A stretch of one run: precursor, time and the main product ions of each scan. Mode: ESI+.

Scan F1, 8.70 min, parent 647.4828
117.0894(10.4)
123.0795(5.8)
193.1270(6.0)
194.0427(6.0)
197.0857(5.8)
210.1307(5.6)
233.0805(5.8)
247.1645(5.6)
250.1044(6.4)
265.1424(6.4)
311.2979(5.8)
313.2871(6.0)
330.2362(5.8)
335.2215(6.0)
389.2082(6.7)
391.2585(6.2)
407.3705(7.7)
417.2828(5.6)
614.4054(7.7)
644.4551(7.7)
645.4684(26.6)
647.4885(100.0)

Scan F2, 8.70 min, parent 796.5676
85.0661(42.0)
101.0598(95.5)
137.0853(36.4)
165.0835(34.1)
175.1231(31.8)
178.1080(40.9)
184.0714(76.1)
198.1347(37.5)
227.2020(56.8)
267.1165(33.0)
311.2974(35.2)
315.2481(36.4)
333.1807(34.1)
425.3247(47.7)
483.4185(35.2)
527.3547(43.2)
529.4083(35.2)
769.5584(53.4)
793.5726(89.8)
793.6663(36.4)
794.4836(34.1)
794.5535(100.0)

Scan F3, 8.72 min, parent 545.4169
123.1175(5.7)
139.1063(4.9)
173.1411(4.0)
194.1085(4.0)
208.1732(5.3)
234.1178(4.0)
244.2262(6.3)
261.1446(76.7)
262.1467(4.9)
271.2044(6.9)
291.2135(6.3)
292.1777(4.0)
393.2099(6.3)
481.3712(4.7)
494.0161(5.1)
517.0333(4.3)
530.4832(4.3)
538.1264(4.5)
542.4072(4.7)
543.2523(5.9)
543.3989(11.7)
545.4163(100.0)

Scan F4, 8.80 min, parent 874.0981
137.1517(4.9)
139.0800(5.6)
151.1108(7.2)
175.1289(10.5)
207.0939(5.1)
215.0946(6.4)
236.1729(5.1)
256.1759(5.4)
277.1068(6.6)
293.7044(8.8)
333.2056(5.3)
425.1419(5.1)
501.3764(8.0)
546.2047(6.2)
625.4335(6.8)
709.5133(5.4)
870.6468(8.9)
871.1169(8.0)
871.4531(6.4)
871.6133(38.1)
872.5872(27.8)
874.1028(100.0)

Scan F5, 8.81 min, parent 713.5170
89.0663(1.1)
108.0872(1.1)
117.0927(2.0)
133.0854(1.3)
137.0527(1.1)
167.0593(1.3)
177.1168(1.6)
186.1259(1.2)
204.1022(1.3)
219.1751(1.3)
225.0581(1.1)
278.1834(1.3)
279.1208(1.9)
294.7108(1.7)
433.2481(1.1)
513.3348(1.3)
543.4263(1.3)
710.4773(1.1)
710.5829(2.6)
711.5348(4.5)
711.6004(1.5)
713.5181(100.0)

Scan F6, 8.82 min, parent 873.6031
115.0704(3.4)
127.0386(3.6)
151.1575(3.3)
159.1127(6.5)
171.1379(3.6)
212.8688(4.2)
269.1990(3.7)
361.2477(5.4)
540.3624(3.8)
599.4587(3.4)
616.9487(4.0)
679.4916(3.7)
840.5750(4.0)
862.6251(4.0)
865.0793(4.6)
869.6063(4.4)
869.6608(5.7)
870.1378(5.8)
870.6345(5.7)
871.1144(7.8)
871.6031(24.9)
873.6024(100.0)

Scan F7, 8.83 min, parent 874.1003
215.1431(3.4)
267.0919(4.1)
289.0627(4.1)
291.2360(3.5)
299.2884(3.4)
318.0478(3.9)
341.9706(3.5)
451.3541(3.9)
549.0147(3.3)
550.0219(3.4)
563.2631(3.4)
707.4843(3.5)
775.3495(3.5)
787.4078(3.7)
853.5812(4.0)
870.5611(5.6)
870.6512(3.8)
870.6808(5.0)
871.6105(22.2)
872.1185(4.7)
872.5922(31.8)
874.1030(100.0)

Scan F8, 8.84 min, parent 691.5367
95.0828(4.3)
115.0746(3.3)
171.1297(3.8)
199.1726(4.0)
221.1954(4.0)
227.2012(100.0)
228.2054(28.6)
244.1420(3.9)
255.2302(6.4)
267.1613(3.6)
299.2031(3.6)
355.1736(3.4)
380.2568(3.8)
446.7853(3.4)
505.2362(3.6)
592.8951(3.8)
687.9336(4.0)
688.4874(4.6)
688.5450(6.9)
688.6288(3.9)
689.2242(4.0)
689.4847(7.8)

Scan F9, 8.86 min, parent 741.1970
147.0646(23.0)
149.0471(51.8)
225.0444(26.5)
239.0987(26.2)
262.2513(100.0)
267.0004(23.3)
281.0520(85.6)
283.0395(21.7)
299.0628(78.0)
300.0604(37.1)
341.0186(40.6)
355.0673(21.1)
359.0256(42.5)
429.0920(29.7)
430.0894(23.3)
503.1075(74.1)
504.1105(40.9)
505.1115(25.9)
562.5203(22.7)
724.5657(60.4)
739.5157(40.3)
739.5568(46.0)

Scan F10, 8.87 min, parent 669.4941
82.0346(1.5)
86.1045(2.0)
115.0615(1.2)
117.0950(1.9)
119.0849(1.3)
156.1811(1.3)
169.1385(1.5)
178.0443(1.3)
243.1210(1.3)
330.0895(1.3)
331.1953(2.3)
454.3678(2.1)
569.3290(1.4)
624.4869(1.2)
666.4299(3.6)
666.4993(2.6)
667.1270(1.5)
667.3939(2.6)
667.4510(2.8)
667.5076(10.3)
667.9832(1.2)
669.4915(100.0)

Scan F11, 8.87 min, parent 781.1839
123.1189(43.3)
233.1421(30.0)
282.2428(32.2)
301.0650(41.1)
309.2756(36.7)
313.2229(37.8)
325.1249(31.1)
355.0874(38.9)
373.1784(31.1)
395.3883(30.0)
425.2688(34.4)
438.2534(33.3)
453.1933(30.0)
455.3647(32.2)
519.1313(32.2)
630.5710(30.0)
643.4303(30.0)
699.4835(40.0)
778.5923(38.9)
779.5125(80.0)
779.5524(74.4)
781.1904(100.0)

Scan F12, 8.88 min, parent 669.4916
469.3093(1.1)
470.3296(0.6)
609.4793(0.5)
666.4955(1.0)
666.5349(1.0)
667.4271(0.8)
667.5077(1.4)
669.4921(100.0)
